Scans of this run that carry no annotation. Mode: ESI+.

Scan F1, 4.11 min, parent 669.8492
strong (>30%): 323.1692 313.1550 263.1377 120.0817
medium (5-30%): 669.8507 587.3171 585.3191 573.8070 540.2442 539.2505 514.2538 513.7762 457.2603 439.2524 280.1647 264.1423 252.1365 244.1295 243.1447 242.1476 229.1580 166.0840

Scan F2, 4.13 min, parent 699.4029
strong (>30%): 699.4044 342.2010
medium (5-30%): 697.3428 696.3571 634.3504 633.8575 620.3628 619.8447 585.8518 585.3455 583.3811 577.3159 456.2870 455.2828 446.2617 410.2140 343.1994 263.1373 245.1856 242.1815 229.1180 129.1012

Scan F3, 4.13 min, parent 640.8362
strong (>30%): 263.1383
medium (5-30%): 586.3096 585.2982 323.1730 264.1442 229.1581
weak (<5%): 638.6415 638.3177 625.3792 533.3085 510.2744 415.2530 415.2083 397.2166 385.2536 330.2029 326.2117 265.1440 263.0979 252.1307 215.1372 173.1266

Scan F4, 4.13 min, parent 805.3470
strong (>30%): 805.3490
medium (5-30%): 759.5510 694.4008 645.2327 640.8399 619.2727 601.3188 536.5646 475.2503 469.2038 444.2402 416.1417 325.1846 302.1505 292.1259 247.1281 231.0930 219.1547 215.1363 200.1468 159.0905 120.0771

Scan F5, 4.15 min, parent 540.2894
strong (>30%): 263.1383 173.1273
medium (5-30%): 297.1544 277.1166 264.1401 249.1234 201.1235 166.0846
weak (<5%): 540.2872 453.2523 438.2318 355.2340 325.1843 325.1473 298.1595 288.1639 250.1281 231.1112 229.1511 212.1019 203.1179 120.0773

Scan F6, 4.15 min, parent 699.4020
strong (>30%): 699.3965 342.1996 263.1407 229.1163 215.1394
medium (5-30%): 697.3503 696.3280 634.3607 619.8589 583.3801 566.3174 471.2420 470.2570 455.2825 433.2444 426.1992 415.2075 357.1735 356.1758 294.1823 244.0949 129.1046

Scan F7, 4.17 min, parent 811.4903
strong (>30%): 811.4871 583.3458 555.3481 470.2591 357.1787
medium (5-30%): 794.4667 585.3405 584.3409 566.3128 556.3497 538.3232 471.2617 453.2318 442.2637 356.2166 342.2314 341.2164 295.2369 229.1526 227.1749 200.1346 199.1823

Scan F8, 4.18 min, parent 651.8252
strong (>30%): 651.8232 263.1384
medium (5-30%): 586.3026 570.2913 541.9556 521.7687 499.2158 441.3076 425.2569 424.2523 342.2009 323.1720 279.1356 264.1435 261.1186 233.1296 229.1558 215.1371 203.1372 120.0778
weak (<5%): 643.6963 121.0854

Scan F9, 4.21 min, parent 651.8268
strong (>30%): 651.8271 264.1458 263.1364
medium (5-30%): 650.1003 649.8353 621.6755 607.2949 585.2916 555.2753 548.7745 462.2689 450.2274 396.2613 323.1672 295.1716 265.1456 261.1218 233.1289 201.1204 185.1314 136.0736 86.0946

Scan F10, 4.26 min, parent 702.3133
strong (>30%): 426.2002 249.1196 245.1255 217.1321
medium (5-30%): 476.2439 470.2542 427.2082 374.1681 342.2035 330.1486 329.1470 296.1507 277.1120 263.1407 242.1487 229.1168 226.1511 218.1357 215.1416 201.1173 184.0695 129.1021

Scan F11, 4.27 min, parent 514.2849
strong (>30%): 489.9100 454.3344 407.2291 383.2678 379.2341 313.1609 312.1529 302.1679 284.1958 270.1978 254.1635 239.1745 231.1714 229.1516 215.1339 203.1018 185.1639 182.0833 173.1238 171.1125 129.0987 120.0782

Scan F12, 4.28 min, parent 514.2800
strong (>30%): 401.2302 312.1553 284.1952 203.1000 173.1293
medium (5-30%): 506.2538 397.2846 397.2413 379.2332 345.2550 332.1589 302.1673 285.1969 279.1677 254.1602 231.1694 227.1730 226.1577 225.1183 197.1270 171.1125 143.1167

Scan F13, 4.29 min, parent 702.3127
strong (>30%): 426.2008 329.1497 249.1225 245.1282 217.1324
medium (5-30%): 573.2360 471.2697 470.2733 427.2069 342.1989 329.1837 296.1477 277.1167 263.1349 246.1313 242.1535 229.1535 229.1186 215.1410 204.1018 157.0872 120.0786

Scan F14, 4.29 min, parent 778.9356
strong (>30%): 778.9318 553.2924
medium (5-30%): 763.4405 686.3911 665.3669 589.3398 588.3377 569.3818 560.3434 554.3031 544.3029 496.3169 485.7765 476.2553 442.2744 441.2679 385.2567 383.1775 373.1635 342.1968 229.1531 213.1571

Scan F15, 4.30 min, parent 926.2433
strong (>30%): 923.0075 922.0052 779.4096 633.3377 632.3331
medium (5-30%): 924.4263 924.0107 862.4688 781.4262 780.0848 732.3735 682.3539 585.3093 557.3123 535.2786 524.8079 523.7745 459.2355 415.2309 341.1791 318.1844 318.1521

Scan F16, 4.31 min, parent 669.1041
strong (>30%): 229.1538 217.1182 143.1171
medium (5-30%): 667.3511 666.4097 615.3695 612.4065 611.4263 572.2243 563.3152 451.2039 438.2713 426.2673 325.1835 288.2032 288.1543 270.1570 263.1379 202.1264 171.1183 147.0769 120.0650

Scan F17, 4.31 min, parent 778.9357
strong (>30%): 778.9351 588.3358 553.3044 535.2786 441.2697 213.1582
medium (5-30%): 776.3464 776.1102 719.7950 673.8449 672.8506 589.3395 560.3332 554.2976 496.3139 485.8112 475.2524 383.1855 342.1995 323.1678 229.1582 185.1650

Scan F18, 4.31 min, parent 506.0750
strong (>30%): 199.1786 187.1418 129.1027
medium (5-30%): 495.3455 389.2374 369.2097 298.1513 268.1299 260.2002 258.1453 240.1322 226.1580 215.1375 213.1201 201.1215 171.1109 157.0981 155.0825 130.1020 120.0832 115.0844 86.0963

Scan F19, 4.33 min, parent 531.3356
strong (>30%): 215.1374 187.1429
medium (5-30%): 497.3296 495.3351 456.2477 385.2371 382.2354 369.2104 357.1747 302.1695 283.1843 270.1430 226.1560 199.1784 185.0890 173.0915 171.1113 157.0952 155.0787 143.1152 129.1006 86.0944

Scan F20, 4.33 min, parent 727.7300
strong (>30%): 215.1398 187.1430
medium (5-30%): 727.7299 724.4649 724.3633 723.9135 694.3820 614.3295 593.3522 591.2805 566.1821 564.2845 501.2500 437.2715 436.7722 386.2647 377.1407 354.1744 349.1545 330.1686 193.1002 188.1423

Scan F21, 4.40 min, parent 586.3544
strong (>30%): 586.3483 527.3319 517.3330 428.2509 404.2507 400.2484 341.2167 315.1661 287.1706 202.0804 186.1238 159.0894
medium (5-30%): 477.2971 383.2249 372.1808 342.1990 316.1748 297.1489 288.1735 229.1179 201.1227 86.0955

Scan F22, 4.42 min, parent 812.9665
strong (>30%): 812.9659
medium (5-30%): 776.7709 747.4149 691.8102 684.3945 677.3843 634.3718 634.3546 633.8622 619.8498 584.4014 583.3815 475.2664 455.2809 427.2876 401.1916 359.2329 342.1996 246.1409 229.1535 189.1251 86.0955

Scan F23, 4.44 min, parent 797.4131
strong (>30%): 654.3595 486.2341 458.2426 437.2034 373.1495 312.1932 229.1533 213.0860 197.1256 169.1353
medium (5-30%): 770.3921 683.3514 682.3511 583.2838 572.2700 568.2440 547.2874 493.2427 492.2423 487.2367 227.1047 214.0871

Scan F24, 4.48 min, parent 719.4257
strong (>30%): 719.4268 572.3240 571.3342 554.2983 543.3297 472.2574 440.2855 360.1801 359.1725 341.2207 246.0887 229.1521
medium (5-30%): 717.4092 665.7980 573.3204 570.3535 555.3015 473.2636 458.2427 362.6545 302.1651 215.1414

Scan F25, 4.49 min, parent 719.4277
strong (>30%): 719.4305 571.3311 472.2601 458.2430 359.1696 246.0878 229.1583
medium (5-30%): 717.4070 717.3322 716.1248 690.4709 627.2849 624.5433 572.3344 554.2984 543.3267 473.2725 414.2004 360.1685 263.1389 219.1355 86.0927

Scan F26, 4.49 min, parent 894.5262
strong (>30%): 894.5310 667.3864 666.3778 638.3773 229.1528
medium (5-30%): 883.8921 877.5145 706.6464 639.3914 610.0049 566.7713 566.2921 548.2715 496.3106 449.3098 439.2856 438.2670 263.1339 200.1372 183.1460 120.0794 87.0981

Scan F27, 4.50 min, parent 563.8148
strong (>30%): 407.2314 397.2406 379.2333 352.1999 351.6999 342.6928 312.1525 302.1712 173.1279 155.1158 86.0951
medium (5-30%): 545.7410 456.2244 451.7625 449.2337 408.2493 401.2183 380.2318 266.1467 263.1401 202.0674 129.1010

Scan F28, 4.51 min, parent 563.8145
strong (>30%): 449.2427 397.2332 352.1985 351.6994 312.1543 302.1689 254.1593 197.1248 173.1282 120.0806 86.0971
medium (5-30%): 518.5585 445.0005 425.2351 407.2305 401.2277 384.2042 379.2382 293.1586 284.1606 201.1285 185.0879

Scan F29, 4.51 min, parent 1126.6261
strong (>30%): 1126.6293
medium (5-30%): 1124.4858 1124.2020 1123.7162 1118.5134 1112.4854 1009.5415 1008.1305 945.8844 909.5463 875.6577 680.3154 656.3441 644.7930 639.4305 539.2689 290.1704 245.1380 243.1482 205.0894 169.1009 96.9318

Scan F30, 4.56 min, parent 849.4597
strong (>30%): 849.4612 574.2889
medium (5-30%): 816.4778 792.9633 784.3773 771.5220 747.8160 727.8032 725.4354 708.8991 688.4008 685.6207 678.3169 675.6579 672.3030 582.8678 575.3006 399.2148 279.1308 263.1386 244.1224 200.1351

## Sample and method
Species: Homo sapiens
MS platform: maXis
Study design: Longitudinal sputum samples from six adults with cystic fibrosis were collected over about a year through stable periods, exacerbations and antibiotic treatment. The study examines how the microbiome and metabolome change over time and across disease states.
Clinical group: cystic fibrosis
Extract: ethyl acetate and methanol
Material: sputum
Method: Bruker maXis Impact II, C18 reversed-phase LC-MS/MS
Dataset: Longitudinal CF Sputum Samples
Repository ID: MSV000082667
